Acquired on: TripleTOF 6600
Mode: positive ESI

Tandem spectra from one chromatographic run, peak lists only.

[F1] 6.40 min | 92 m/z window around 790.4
136.0730:11 263.1357:53 264.1386:8 313.1112:12 330.1398:6 365.1431:6 447.1945:9 448.1774:25 465.2057:24 466.2049:5 475.1897:13 476.1786:18 493.1992:49 494.2008:11 671.2464:15 672.2590:6 737.3210:24 738.3184:13 755.3308:100 756.3326:44 757.3289:9 773.1855:23 777.3094:24 778.3184:10 782.4443:9 793.2783:19 794.2810:7 799.2958:15

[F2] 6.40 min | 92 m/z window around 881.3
569.3078:100 606.3761:45 680.3064:33 680.3350:26 684.3170:36 693.2967:18 694.3240:19 702.1999:19 706.1900:18 708.1815:19 708.3045:74 709.3218:32 745.3884:18 763.2585:20 773.1951:18 783.2058:20 785.2382:23 786.2479:19 786.6611:22 793.2720:20 795.3165:21 799.2758:20 801.2112:19 817.2101:18 861.4531:24 882.4042:93 883.3967:29 883.4352:19

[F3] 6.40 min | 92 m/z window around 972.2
694.3130:3 917.4540:4 919.4372:2 930.4926:3 931.5073:2 939.4263:2 941.4393:3 947.5220:100 948.5272:54 949.5305:13 950.5271:3 951.5076:2 952.4983:3 969.5056:45 970.5103:19 971.5166:6 973.4906:2 989.5641:2 991.4907:19 992.4933:10 993.4960:3 1017.5488:24 1018.5504:15 1019.5579:4

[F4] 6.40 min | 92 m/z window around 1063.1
509.1896:35 672.2566:40 778.3098:37 793.2719:92 794.2835:54 799.2964:43 848.1766:38 914.5947:46 917.4475:45 939.4485:37 940.4244:51 941.4366:46 947.4614:50 949.3887:84 979.3785:58 991.4869:100 992.4810:37 1018.5258:62 1027.4680:67 1033.5039:52 1033.5510:35 1034.5024:46 1035.5382:35 1046.5511:42 1058.5173:34 1070.5909:47 1073.5687:34 1172.5419:54

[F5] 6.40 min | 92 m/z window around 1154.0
695.3206:35 763.2585:29 769.2742:34 778.3033:30 785.2533:31 793.2791:57 799.2953:73 874.3203:31 907.4115:29 933.4448:30 941.4676:35 947.4651:41 955.4040:33 969.5222:39 971.5136:39 979.3538:29 979.5420:35 982.3791:33 985.9796:36 991.4626:38 992.4988:36 1052.2086:40 1133.5986:64 1134.5884:100 1141.5876:36 1142.5049:58 1142.6323:39 1194.5101:44

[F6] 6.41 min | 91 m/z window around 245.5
120.0785:13 137.9603:13 141.9555:29 149.0197:45 155.0013:21 157.0450:13 182.9584:53 190.9306:17 205.0836:28 207.0292:40 208.9383:24 214.9131:15 217.1017:35 220.0386:15 223.0611:100 223.9845:38 224.0613:19 224.1263:15 230.8847:14 239.0862:20 246.8586:17 249.0517:15 265.0957:30 267.0600:40 271.0760:74 279.1556:51 281.0482:46 282.0470:15

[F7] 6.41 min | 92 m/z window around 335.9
181.0587:10 263.1358:27 281.0478:52 282.0479:15 297.0794:35 298.0790:10 299.0645:13 301.1393:20 336.6624:9 337.1685:16 340.6588:83 340.9167:74 341.1665:30 341.4308:21 342.6686:15 343.6250:11 344.6550:19 345.4254:91 345.6812:52 345.9255:22 349.4171:15 378.1685:100 378.6717:33 412.7121:23 469.2513:35 469.7532:12 493.2000:23 504.7714:11

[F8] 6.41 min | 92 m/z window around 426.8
132.0998:19 233.1523:33 429.5779:25 429.9098:18 435.5735:22 441.2305:53 441.5734:77 441.9096:42 442.2398:32 447.5829:100 447.9208:66 448.2532:25 448.5607:29 448.8973:31 449.2291:28 453.8759:50 454.2216:76 454.5609:36 454.9061:44 455.2449:32 455.5721:23 459.2012:18 459.5450:24 460.2328:60 460.5663:40 465.5554:29 474.2653:27 576.3129:39

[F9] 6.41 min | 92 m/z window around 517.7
120.0791:32 166.0834:56 371.7942:20 382.7219:29 441.7970:88 442.7985:33 443.7974:18 445.7903:50 449.2326:26 474.2706:47 474.7685:32 478.1990:17 485.2581:26 493.1932:17 496.2534:28 499.2943:75 554.3081:18 555.2883:29 563.2790:21 655.3825:19 665.3689:78 666.3716:25 683.3785:75 684.3806:31 699.4010:40 754.4493:35 782.4435:100 783.4526:48

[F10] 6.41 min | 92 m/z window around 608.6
189.0835:11 425.2737:14 457.2336:11 513.7834:15 576.3113:25 584.3259:41 605.3190:14 621.8261:12 627.3648:12 627.8289:17 628.3408:11 630.2816:11 636.3328:13 636.8344:100 637.3368:69 637.8369:20 643.8613:45 644.3606:34 644.8622:11 648.3061:19 697.4163:20 768.4520:37 839.4847:31 840.4933:14 913.4569:12 997.5481:16 1084.5815:24 1085.5911:12

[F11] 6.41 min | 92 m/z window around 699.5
233.1474:17 424.1799:19 537.2638:18 555.2757:13 556.2979:11 559.3038:23 636.3312:12 654.3425:15 661.3413:28 661.8542:27 662.3579:14 670.8739:100 671.3770:65 671.8814:19 672.3519:13 681.8600:16 682.3620:10 687.3988:38 688.4006:12 689.3995:10 689.8430:12 690.3501:12 760.4341:11 786.4675:39 787.4694:14 899.5514:17 1108.5948:12 1133.5940:12

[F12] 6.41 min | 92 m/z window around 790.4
136.0741:9 263.1362:49 313.1099:11 447.1974:9 448.1793:27 465.2055:20 475.1918:12 476.1712:10 493.1963:82 494.1966:20 671.2489:15 671.7689:8 676.7560:10 737.3187:27 738.3244:10 755.3307:100 756.3375:42 757.3381:11 773.1901:21 777.3071:32 778.3115:14 782.4448:11 786.4631:13 793.2742:20 794.2795:11 799.2949:21 821.3682:18 831.4482:8

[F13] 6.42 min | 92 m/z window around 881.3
569.3127:82 663.7891:46 664.3060:52 675.7384:46 680.3111:73 690.3481:40 708.3195:54 708.8178:43 709.3196:44 729.2079:42 741.6765:40 743.5577:39 769.2215:48 785.2417:80 799.2869:45 800.2950:41 843.3411:86 844.3438:64 859.3154:58 861.4637:46 863.9211:49 882.4102:100 883.4200:46 899.5492:51 901.3422:39 906.5209:43 921.5366:62 922.5342:46

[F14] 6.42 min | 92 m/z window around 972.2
486.1927:7 660.7771:4 663.7842:6 689.8174:6 694.3136:5 939.4360:5 947.4510:7 947.5213:100 948.5265:51 949.4648:5 949.5296:14 950.5402:4 951.5181:6 952.4933:6 969.5082:55 970.5175:24 971.5199:8 973.5800:5 983.3275:5 991.4903:28 992.4911:10 995.5455:5 995.5685:5 996.5742:8 1017.5413:70 1018.5460:32 1019.5515:8 1089.5485:7

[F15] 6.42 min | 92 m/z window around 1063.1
486.1936:40 663.7852:45 664.3002:39 683.2606:47 694.3375:48 793.2780:71 799.2844:45 896.4376:44 918.5291:54 939.4202:45 949.4108:72 958.3506:45 958.5759:40 991.4900:76 1017.5416:75 1018.5504:56 1027.4445:75 1028.4138:43 1031.4200:43 1033.5275:100 1034.5282:54 1060.5518:57 1071.6267:39 1090.5861:45 1108.5714:64 1108.6062:61 1109.5978:84 1194.4763:41

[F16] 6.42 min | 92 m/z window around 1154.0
486.1963:55 576.3161:42 664.7919:45 689.8187:60 708.8303:47 791.2843:46 793.2804:69 837.7350:43 872.0842:60 896.5181:43 914.4601:45 918.3801:43 936.5684:43 941.4592:50 948.2270:46 948.5322:100 966.0128:42 976.5085:47 985.5694:51 991.5165:43 1017.5626:67 1048.3085:70 1124.6257:84 1133.6056:98 1134.6438:46 1142.5292:64 1162.6493:69 1185.6371:47

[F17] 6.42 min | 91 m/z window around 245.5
137.9620:18 141.9552:25 149.0207:47 155.0001:18 157.0482:17 182.9590:62 190.9329:22 201.0050:20 205.0831:43 207.0299:44 208.9414:19 214.9155:15 215.1225:18 217.1037:39 223.0608:100 223.9851:54 224.0572:22 224.1228:20 225.0543:17 230.8889:18 239.0864:26 249.0498:16 249.0932:18 267.0593:42 271.0764:83 279.1544:64 281.0494:45 287.1090:16

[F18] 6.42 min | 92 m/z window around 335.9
181.0589:11 263.1345:8 281.0476:54 282.0479:13 283.0461:10 297.0781:32 298.0822:11 299.0665:12 301.1394:16 340.6613:19 340.9187:44 341.1719:27 341.4308:19 341.6805:8 341.9301:9 345.4271:100 345.6788:63 345.9300:26 349.4187:20 349.6732:9 378.1687:32 378.6685:11 412.7096:29 413.2138:9 469.2483:32 469.7515:13 493.1974:9 504.7671:14

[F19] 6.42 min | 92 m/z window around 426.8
132.0999:18 233.1542:29 424.1786:17 429.5733:16 435.5775:21 435.9083:16 441.2292:15 441.5778:51 441.9143:33 442.2384:35 447.5854:100 447.9200:56 448.2561:22 448.9025:19 449.2360:15 453.8785:15 454.2270:50 454.5639:33 454.9062:43 455.2457:31 455.5763:22 459.5508:15 460.2312:64 460.5675:36 465.2226:18 465.5579:30 465.8920:17 537.2611:15

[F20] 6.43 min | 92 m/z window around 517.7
120.0785:29 166.0826:27 371.7944:19 439.7984:19 441.7989:100 442.7999:30 443.8016:19 445.7906:49 446.7928:18 449.7821:14 474.2667:19 478.2073:23 482.8269:15 499.2975:34 504.7693:16 554.2955:17 554.8016:17 555.3024:15 556.2979:16 559.3007:19 665.3679:25 683.3709:21 684.3816:15 699.3973:27 700.4030:15 754.4542:14 782.4449:43 815.4094:17

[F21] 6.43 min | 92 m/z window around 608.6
189.0838:10 425.2737:12 513.7854:14 556.3083:8 576.3166:11 584.3259:26 605.3221:8 605.8260:8 627.8336:13 636.3317:10 636.8408:100 637.3364:56 637.8331:12 638.3392:8 643.8605:30 644.3610:17 644.8602:9 647.8271:13 648.3278:11 654.3398:12 697.4078:16 768.4463:26 769.4431:9 839.4886:21 840.4881:9 913.4669:10 997.5490:11 1084.5846:22

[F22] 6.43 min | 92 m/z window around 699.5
233.1473:18 396.1832:8 424.1795:20 534.3235:9 537.2651:17 555.2762:14 556.2974:11 559.3043:23 636.3312:12 654.3434:16 655.3547:8 661.3387:8 661.8600:15 662.3629:10 670.8751:100 671.3793:61 671.8816:18 681.8611:15 682.3613:10 687.4002:39 688.4024:12 689.8448:13 690.3500:10 786.4673:40 787.4691:15 899.5509:18 900.5537:8 1108.5939:13

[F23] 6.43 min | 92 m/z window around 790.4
263.1355:23 329.1793:7 448.1836:10 465.2028:8 493.1914:100 494.1922:22 621.2442:9 663.7859:8 669.2580:7 671.2474:9 671.7684:12 672.2647:15 674.7845:7 675.2779:8 676.7603:7 679.7534:9 680.2557:7 690.7531:7 712.7504:7 737.3212:9 738.3145:8 755.3337:48 756.3397:17 773.1874:7 777.3165:11 786.4598:11 821.3631:36 822.3633:13

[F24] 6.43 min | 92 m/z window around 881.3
424.1866:36 671.7679:39 679.7516:40 682.8694:42 687.2952:40 692.8124:36 708.3061:36 708.8112:38 709.3086:53 721.2214:35 737.6594:40 746.6714:36 752.1992:41 759.1874:36 768.6597:36 786.7220:41 837.4194:39 843.3403:100 844.3468:73 853.4462:37 879.4745:45 881.2731:39 892.5187:75 899.5460:87 900.5511:87 906.4854:40 915.4604:38 921.5352:53

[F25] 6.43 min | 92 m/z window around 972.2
464.2109:6 486.1893:14 664.7946:5 683.2413:5 686.8028:7 695.3141:5 708.8175:9 709.3182:8 712.8302:6 763.1554:5 870.1581:5 947.5226:49 948.5281:29 949.5306:11 969.5068:25 970.4761:7 970.5079:10 971.5154:6 973.5917:7 991.4836:12 995.5525:6 1004.5425:10 1005.5469:5 1011.5237:6 1017.5450:100 1018.5467:49 1019.5437:16 1020.5540:8

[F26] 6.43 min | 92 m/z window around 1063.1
486.1877:87 660.7756:50 661.2901:55 663.7954:59 672.2690:55 708.8189:63 793.2789:55 803.5457:53 804.1868:50 848.5118:56 877.5757:54 898.0978:49 942.4062:52 951.4337:50 951.6566:52 979.6248:51 1017.5570:92 1018.5496:80 1019.5408:52 1020.5675:84 1027.4352:54 1033.5045:74 1049.6208:57 1071.5941:57 1090.5881:66 1091.5627:50 1108.5925:87 1109.5963:100

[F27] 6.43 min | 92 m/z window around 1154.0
681.2720:48 689.8354:56 843.3217:54 845.6407:54 875.3263:40 898.0927:44 901.2487:44 909.3958:39 909.7620:45 923.4401:52 964.4017:46 965.1493:46 973.5997:38 974.0370:50 978.0899:38 990.2740:54 1002.9227:54 1006.6585:41 1017.3114:47 1017.5423:100 1018.5291:45 1030.3832:65 1095.4713:43 1120.8292:41 1125.6656:39 1133.5992:62 1141.6329:54 1176.6132:65

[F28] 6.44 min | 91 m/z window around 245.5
137.9621:14 141.9555:29 149.0220:55 155.0024:16 182.9610:50 190.9336:19 205.0844:38 207.0304:38 208.9420:26 214.9122:24 215.1271:15 217.1047:36 223.0600:100 223.9851:42 224.0603:17 224.1259:21 229.0718:21 239.0877:26 245.0414:18 246.8613:21 249.0490:14 258.8817:17 267.0598:46 271.0764:45 273.1675:20 279.1566:51 281.0464:46 287.1130:27

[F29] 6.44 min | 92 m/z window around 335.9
181.0580:7 281.0471:41 282.0489:11 283.0475:6 297.0808:24 298.0786:8 299.0695:9 301.1376:11 325.1977:7 340.6616:9 340.9224:40 341.1722:18 341.4311:12 341.6807:7 345.4276:100 345.6783:50 345.9237:13 346.1800:7 349.4181:19 349.6699:12 353.1432:7 371.1533:7 378.1709:14 412.7128:20 413.2065:7 469.2519:27 469.7547:11 504.7713:12

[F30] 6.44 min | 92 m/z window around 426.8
132.0992:20 233.1557:40 261.1558:21 424.1787:19 429.5749:22 429.9088:18 435.5760:21 435.9052:17 441.5774:53 441.9128:32 442.2367:51 447.5822:100 447.9191:54 448.2528:22 448.9070:17 454.2266:52 454.5623:30 454.9068:41 455.2461:31 455.5744:20 459.5515:16 460.2310:66 460.5676:38 465.2235:18 465.5585:32 465.8903:17 513.7810:18 537.2608:16
